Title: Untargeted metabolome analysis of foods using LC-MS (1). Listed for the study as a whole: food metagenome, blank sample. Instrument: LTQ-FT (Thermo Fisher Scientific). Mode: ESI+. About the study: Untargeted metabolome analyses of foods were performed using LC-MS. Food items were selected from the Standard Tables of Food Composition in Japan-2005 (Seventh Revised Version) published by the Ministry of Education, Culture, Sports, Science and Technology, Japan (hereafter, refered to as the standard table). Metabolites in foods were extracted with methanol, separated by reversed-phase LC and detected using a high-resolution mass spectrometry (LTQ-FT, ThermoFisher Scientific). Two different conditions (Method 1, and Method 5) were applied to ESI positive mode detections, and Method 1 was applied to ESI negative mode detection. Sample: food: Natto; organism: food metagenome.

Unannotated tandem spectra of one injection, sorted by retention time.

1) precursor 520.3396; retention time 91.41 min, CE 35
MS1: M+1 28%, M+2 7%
<peaks>
183.958 14
502.430 100
</peaks>

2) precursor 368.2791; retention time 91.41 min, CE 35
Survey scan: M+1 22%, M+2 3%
<peaks>
105.952 17
245.210 26
246.215 24
263.219 34
264.214 28
284.268 4
322.277 28
323.394 21
350.337 92
351.312 100
</peaks>

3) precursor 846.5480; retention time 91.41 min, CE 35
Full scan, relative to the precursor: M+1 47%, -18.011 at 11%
<peaks>
418.467 43
527.495 30
549.163 44
583.099 26
584.680 37
597.288 15
599.451 30
664.026 53
682.605 35
706.647 21
707.555 27
740.691 38
746.985 17
747.828 100
752.426 47
772.958 18
794.722 42
799.284 40
810.534 97
812.507 19
827.375 38
828.533 99
</peaks>

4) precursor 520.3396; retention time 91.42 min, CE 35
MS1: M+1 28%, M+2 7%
<peaks>
183.979 21
502.451 100
503.499 50
</peaks>

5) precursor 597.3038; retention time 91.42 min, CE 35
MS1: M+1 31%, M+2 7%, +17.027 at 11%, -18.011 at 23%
<peaks>
262.011 6
335.182 3
337.316 35
384.252 13
398.165 3
412.219 100
413.266 11
416.275 4
426.206 88
427.380 12
440.250 19
505.283 3
561.164 10
562.244 4
567.450 3
579.209 15
580.271 12
582.322 7
</peaks>

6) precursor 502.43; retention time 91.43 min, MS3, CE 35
<peaks>
443.392 100
</peaks>

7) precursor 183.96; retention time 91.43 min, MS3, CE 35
<peaks>
59.899 21
70.991 4
86.013 100
124.982 86
165.905 15
</peaks>

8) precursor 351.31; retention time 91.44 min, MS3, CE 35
<peaks>
128.785 5
135.142 5
142.073 4
163.063 7
178.084 4
181.898 3
245.455 5
246.351 28
254.061 4
264.391 14
266.077 5
268.170 4
269.279 7
276.065 4
283.324 5
294.130 6
305.228 74
309.114 5
321.036 3
323.339 100
333.388 28
</peaks>

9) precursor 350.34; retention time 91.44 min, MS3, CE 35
<peaks>
124.210 11
130.112 10
141.941 15
151.105 8
161.295 10
182.358 6
197.167 10
238.621 7
245.128 7
246.234 15
258.290 6
263.292 16
266.073 9
269.361 12
276.175 13
296.909 7
304.428 100
305.305 52
320.738 11
322.283 80
332.424 16
333.429 22
</peaks>

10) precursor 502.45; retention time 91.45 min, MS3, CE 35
<peaks>
443.317 100
444.324 30
</peaks>

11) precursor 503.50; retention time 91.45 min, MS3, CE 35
<peaks>
443.565 29
444.420 100
</peaks>

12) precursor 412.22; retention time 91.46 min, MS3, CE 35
<peaks>
313.247 5
384.243 100
</peaks>

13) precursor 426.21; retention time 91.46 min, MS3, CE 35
<peaks>
327.305 21
398.274 100
</peaks>

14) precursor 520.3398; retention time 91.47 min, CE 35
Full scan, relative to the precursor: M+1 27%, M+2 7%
<peaks>
183.985 18
502.447 100
</peaks>

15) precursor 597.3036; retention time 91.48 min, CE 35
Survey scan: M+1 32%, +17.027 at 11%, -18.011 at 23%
<peaks>
261.077 7
337.358 20
338.380 47
384.294 11
398.304 11
412.222 100
413.275 17
426.269 46
427.198 17
440.197 22
441.249 6
506.348 4
521.382 5
552.309 5
561.369 3
562.204 8
567.381 7
579.328 30
580.307 29
582.391 9
584.769 3
</peaks>

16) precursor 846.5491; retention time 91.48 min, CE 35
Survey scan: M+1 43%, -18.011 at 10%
<peaks>
366.422 8
480.929 9
518.435 11
547.662 6
551.222 6
555.648 7
597.410 7
674.129 8
714.490 6
721.657 8
728.667 17
732.726 7
746.937 20
747.798 6
756.466 8
782.639 6
793.269 6
800.658 9
812.044 20
827.342 17
828.530 100
829.884 10
</peaks>

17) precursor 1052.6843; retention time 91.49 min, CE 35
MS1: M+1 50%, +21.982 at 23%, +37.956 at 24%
<peaks>
423.203 4
441.417 4
498.183 4
554.406 6
594.374 15
667.439 9
675.380 6
685.434 77
686.459 11
687.349 6
693.434 7
711.635 5
790.360 5
808.384 10
824.671 5
903.577 6
919.653 8
921.466 30
937.408 5
939.510 10
1016.536 14
1034.633 100
</peaks>

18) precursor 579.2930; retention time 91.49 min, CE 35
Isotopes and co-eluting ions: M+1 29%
<peaks>
317.151 11
335.100 12
337.263 67
380.300 4
410.964 4
416.689 4
446.236 3
490.293 3
512.836 4
543.339 5
544.012 4
547.089 3
556.873 4
560.802 36
561.498 100
562.987 6
</peaks>

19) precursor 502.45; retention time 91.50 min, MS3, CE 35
<peaks>
443.281 100
</peaks>

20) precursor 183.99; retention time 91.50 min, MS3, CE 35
<peaks>
60.012 4
86.001 100
125.005 27
</peaks>

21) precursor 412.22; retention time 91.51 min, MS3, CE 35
<peaks>
313.280 8
384.259 100
</peaks>

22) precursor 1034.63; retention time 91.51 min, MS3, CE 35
<peaks>
295.293 34
338.232 18
440.835 23
481.168 26
509.419 13
536.611 18
667.389 50
685.426 76
686.927 16
691.357 28
693.326 44
709.568 43
729.475 15
772.997 14
875.749 24
903.544 61
921.526 35
935.678 13
989.793 29
1016.680 100
1017.835 17
1018.445 13
</peaks>

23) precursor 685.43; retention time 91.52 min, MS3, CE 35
<peaks>
227.061 10
245.377 7
295.987 5
328.212 16
342.504 4
360.058 9
394.006 5
423.165 34
439.445 7
441.241 100
455.182 30
491.266 21
536.304 18
554.530 78
568.017 10
572.367 19
602.573 18
621.471 13
639.615 11
644.634 5
649.293 7
667.261 32
</peaks>

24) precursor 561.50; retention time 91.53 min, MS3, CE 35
<peaks>
319.211 7
337.299 100
543.501 9
</peaks>

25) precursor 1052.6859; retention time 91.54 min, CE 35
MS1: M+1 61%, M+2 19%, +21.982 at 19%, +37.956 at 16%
<peaks>
441.289 10
463.105 4
481.190 11
536.298 4
554.418 6
576.265 4
594.248 20
667.601 6
675.403 5
685.421 98
686.449 7
687.535 4
693.486 12
711.487 4
824.779 9
893.429 4
903.520 4
921.464 30
939.365 11
1016.527 14
1033.933 10
1034.630 100
</peaks>

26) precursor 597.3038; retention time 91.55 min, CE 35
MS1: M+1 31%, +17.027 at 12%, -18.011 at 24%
<peaks>
262.108 8
335.129 10
337.284 100
338.409 33
384.313 9
398.287 4
412.278 93
413.314 5
416.332 7
426.313 81
427.352 10
440.307 21
561.269 18
562.430 10
567.298 12
568.345 3
579.160 53
580.273 31
582.450 9
583.763 4
</peaks>

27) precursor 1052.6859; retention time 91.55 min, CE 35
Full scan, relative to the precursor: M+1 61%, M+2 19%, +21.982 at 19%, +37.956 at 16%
<peaks>
441.256 11
481.330 14
554.344 9
576.304 10
594.278 12
667.297 11
685.448 71
686.505 61
693.432 10
790.360 10
824.544 10
825.566 10
893.276 7
894.459 7
904.394 10
921.673 9
922.461 23
939.927 10
1016.669 13
1017.675 12
1034.492 48
1035.717 100
</peaks>

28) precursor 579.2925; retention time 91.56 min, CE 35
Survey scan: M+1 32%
<peaks>
245.161 6
317.159 11
335.192 19
337.252 40
560.645 18
561.282 100
561.903 3
562.962 6
569.993 4
</peaks>

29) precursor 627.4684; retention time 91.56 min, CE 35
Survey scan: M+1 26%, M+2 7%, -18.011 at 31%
<peaks>
391.312 4
398.406 22
426.286 100
440.231 55
443.417 8
452.005 6
457.311 18
483.404 9
517.703 4
521.638 4
522.302 3
526.112 4
529.627 6
554.405 3
584.418 5
585.858 7
591.391 9
609.282 18
610.477 6
618.805 3
</peaks>

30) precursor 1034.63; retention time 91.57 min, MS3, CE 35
<peaks>
360.306 14
481.160 27
548.564 16
554.261 30
576.242 30
594.423 34
667.622 74
675.246 93
685.518 100
762.196 26
772.569 25
790.639 36
808.462 40
847.799 15
903.544 50
907.463 19
919.854 31
921.819 34
936.279 20
954.032 18
1007.011 18
1016.761 84
</peaks>

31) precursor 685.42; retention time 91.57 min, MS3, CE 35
<peaks>
280.941 8
283.204 21
324.190 7
326.129 11
328.038 12
360.061 13
395.209 38
413.320 10
423.019 42
441.342 100
453.117 7
455.161 49
459.491 23
463.325 11
508.374 50
526.689 14
536.201 19
554.480 78
572.259 14
572.890 14
622.648 12
667.467 32
</peaks>

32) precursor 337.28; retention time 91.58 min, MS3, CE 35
<peaks>
107.130 7
147.309 24
178.758 9
189.071 6
234.914 10
245.343 43
263.466 60
311.150 19
319.315 100
</peaks>

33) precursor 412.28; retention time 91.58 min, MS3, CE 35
<peaks>
286.271 12
384.245 100
</peaks>

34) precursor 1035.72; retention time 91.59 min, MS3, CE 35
<peaks>
326.217 43
411.134 24
441.175 51
464.740 29
537.493 33
595.541 65
668.617 42
676.359 48
686.170 31
707.719 32
733.358 40
763.361 58
786.643 23
791.472 55
805.607 91
809.749 37
861.840 35
875.729 30
903.541 20
947.807 37
1007.677 22
1017.561 100
</peaks>

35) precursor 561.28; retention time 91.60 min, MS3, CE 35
<peaks>
262.925 3
337.373 100
349.332 5
417.429 3
</peaks>

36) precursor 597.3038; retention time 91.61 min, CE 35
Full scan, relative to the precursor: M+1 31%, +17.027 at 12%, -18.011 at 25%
<peaks>
335.159 8
337.330 100
398.399 5
412.224 16
426.186 12
440.444 4
561.305 28
578.639 4
579.308 45
</peaks>

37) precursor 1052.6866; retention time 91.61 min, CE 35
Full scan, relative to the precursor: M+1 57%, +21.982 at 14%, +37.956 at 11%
<peaks>
368.175 4
441.311 9
463.279 4
481.078 6
554.474 5
594.387 15
667.534 7
675.393 6
685.434 92
693.433 17
790.106 5
808.550 6
824.615 13
893.668 5
903.550 7
921.615 20
937.569 4
939.522 8
1016.641 20
1024.581 5
1033.972 9
1034.600 100
</peaks>

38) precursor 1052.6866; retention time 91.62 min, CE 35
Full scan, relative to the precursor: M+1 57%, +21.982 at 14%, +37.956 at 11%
<peaks>
441.337 10
463.080 5
481.364 11
554.382 10
594.263 14
667.423 8
675.253 6
685.432 100
686.467 23
693.368 18
808.092 6
824.500 11
825.585 6
893.462 6
921.462 17
922.488 11
939.530 9
940.482 6
1016.574 8
1017.589 8
1034.609 89
1035.634 39
</peaks>

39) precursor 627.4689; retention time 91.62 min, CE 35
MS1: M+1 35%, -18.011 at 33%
<peaks>
318.075 5
398.262 7
412.272 3
426.238 100
440.396 48
443.314 7
484.331 5
563.188 4
591.575 4
596.122 4
604.004 4
608.811 3
609.648 8
</peaks>

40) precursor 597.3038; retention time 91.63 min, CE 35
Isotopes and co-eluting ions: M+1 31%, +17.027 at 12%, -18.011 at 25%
<peaks>
245.243 4
261.999 11
263.178 4
337.293 57
338.362 47
385.142 5
394.215 4
412.189 53
413.289 8
426.340 100
427.374 12
431.473 4
462.962 4
483.203 4
501.313 4
531.569 11
544.653 7
561.411 10
562.438 28
579.351 11
580.218 46
582.506 7
</peaks>

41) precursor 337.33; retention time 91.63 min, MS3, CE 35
<peaks>
110.062 91
132.886 18
134.884 53
145.121 55
148.958 47
160.956 83
175.015 36
177.261 50
221.459 25
245.415 100
263.223 31
319.258 16
</peaks>

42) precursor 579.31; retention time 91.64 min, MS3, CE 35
<peaks>
172.848 21
277.516 21
317.310 14
334.998 12
337.553 90
347.581 15
366.523 10
374.206 18
385.421 36
407.440 7
479.447 36
496.428 9
499.094 14
560.398 15
561.462 100
563.211 7
</peaks>

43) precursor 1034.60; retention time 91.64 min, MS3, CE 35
<peaks>
350.214 9
441.449 9
463.451 15
481.308 8
536.587 9
576.205 27
594.496 24
667.489 26
675.392 32
685.554 37
790.400 25
805.937 8
824.580 10
830.632 7
875.601 14
903.391 41
919.170 6
921.594 48
988.971 8
998.515 7
1006.536 10
1016.649 100
</peaks>

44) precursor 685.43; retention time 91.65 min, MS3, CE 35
<peaks>
226.986 6
296.335 5
326.244 8
328.301 8
342.121 6
360.201 15
395.194 22
396.210 10
413.206 5
422.982 21
441.282 100
455.170 26
459.424 8
508.195 23
509.456 10
526.338 6
536.347 26
554.417 48
572.599 7
639.369 5
649.436 6
667.536 38
</peaks>

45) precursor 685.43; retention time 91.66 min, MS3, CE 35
<peaks>
201.142 4
226.987 17
229.002 5
281.050 10
326.147 9
327.879 11
342.118 10
360.277 17
395.392 20
423.089 35
439.392 7
441.315 100
455.249 11
459.332 19
508.148 16
509.140 15
526.446 22
536.351 26
554.402 53
568.532 8
572.335 7
667.532 41
</peaks>

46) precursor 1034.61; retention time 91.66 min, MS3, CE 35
<peaks>
350.128 9
463.251 14
576.322 7
594.420 9
636.554 7
657.178 10
667.677 26
675.363 13
685.466 29
693.444 21
707.436 8
788.635 10
790.197 37
804.455 16
806.647 6
885.781 6
903.495 36
921.813 17
947.583 7
989.654 8
1006.808 8
1016.564 100
</peaks>

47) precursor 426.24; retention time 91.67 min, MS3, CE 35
<peaks>
398.290 100
</peaks>

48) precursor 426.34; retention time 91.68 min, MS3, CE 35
<peaks>
208.319 5
398.284 100
</peaks>

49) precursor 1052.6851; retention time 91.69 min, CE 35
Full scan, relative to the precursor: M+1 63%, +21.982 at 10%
<peaks>
368.225 6
441.350 11
481.262 12
554.322 6
594.302 13
595.267 7
667.473 6
675.374 6
685.431 100
686.543 30
693.410 17
711.472 6
824.496 14
825.619 9
903.520 9
921.600 23
922.635 12
939.553 8
1016.529 17
1017.643 9
1034.631 92
1035.763 54
</peaks>

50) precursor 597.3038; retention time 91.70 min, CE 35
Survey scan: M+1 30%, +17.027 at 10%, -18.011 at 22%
<peaks>
335.124 5
337.380 100
412.285 18
426.279 13
440.201 13
561.334 20
567.327 3
578.574 6
579.220 43
</peaks>

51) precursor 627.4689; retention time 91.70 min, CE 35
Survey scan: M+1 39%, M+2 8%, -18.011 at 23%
<peaks>
398.430 11
412.180 6
426.224 100
440.366 56
443.294 11
609.498 9
617.934 3
</peaks>

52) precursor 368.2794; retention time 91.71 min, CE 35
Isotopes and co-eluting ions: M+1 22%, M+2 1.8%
<peaks>
105.966 12
175.096 4
245.249 28
263.232 35
322.298 27
350.351 100
</peaks>

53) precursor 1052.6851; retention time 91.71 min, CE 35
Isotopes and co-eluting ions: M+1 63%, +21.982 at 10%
<peaks>
441.340 8
481.045 7
482.210 10
576.370 6
594.286 7
595.363 12
668.556 7
685.456 42
686.460 72
687.425 11
694.342 13
712.408 6
825.704 16
904.462 9
921.771 6
922.542 20
923.523 8
940.533 7
1017.544 15
1025.638 6
1035.578 100
1036.679 37
</peaks>

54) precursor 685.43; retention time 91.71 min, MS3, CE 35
<peaks>
227.082 13
326.194 4
328.180 10
342.235 16
360.155 10
395.174 15
423.039 33
441.315 100
455.275 26
459.364 12
508.171 14
509.437 6
524.385 5
526.425 10
536.246 41
550.456 4
554.374 67
568.208 10
572.423 7
622.193 7
649.817 14
667.380 27
</peaks>

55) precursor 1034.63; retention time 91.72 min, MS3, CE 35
<peaks>
297.085 10
368.271 7
441.129 7
463.236 14
554.474 13
594.257 28
667.510 29
675.196 9
685.451 58
693.580 23
772.243 8
790.707 20
806.636 17
820.852 9
875.349 13
885.644 8
903.568 31
919.758 8
921.706 28
935.676 9
998.511 9
1016.673 100
</peaks>

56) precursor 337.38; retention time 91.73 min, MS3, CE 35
<peaks>
107.011 16
118.929 22
123.026 17
135.220 31
136.985 20
147.112 56
149.062 99
161.052 38
163.119 13
175.004 68
177.219 13
179.243 16
187.458 25
189.283 14
205.097 14
207.310 16
217.225 12
245.277 100
261.046 16
263.064 93
301.254 26
319.278 24
</peaks>

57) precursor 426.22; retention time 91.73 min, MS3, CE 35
<peaks>
327.308 7
398.311 100
</peaks>

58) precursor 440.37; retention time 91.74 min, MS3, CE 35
<peaks>
341.267 12
412.271 100
</peaks>

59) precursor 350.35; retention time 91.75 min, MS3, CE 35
<peaks>
121.053 12
133.242 4
142.000 14
167.155 5
184.256 5
194.266 6
222.013 4
226.406 4
232.238 7
245.249 18
252.316 7
254.371 6
261.342 11
263.363 17
266.387 16
268.262 8
276.196 6
291.977 5
304.480 86
322.247 100
332.309 41
335.418 8
</peaks>

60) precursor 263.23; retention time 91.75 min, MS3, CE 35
<peaks>
94.992 7
109.014 7
147.059 16
148.903 6
153.057 4
162.965 4
175.001 4
189.120 18
219.390 9
245.294 100
</peaks>
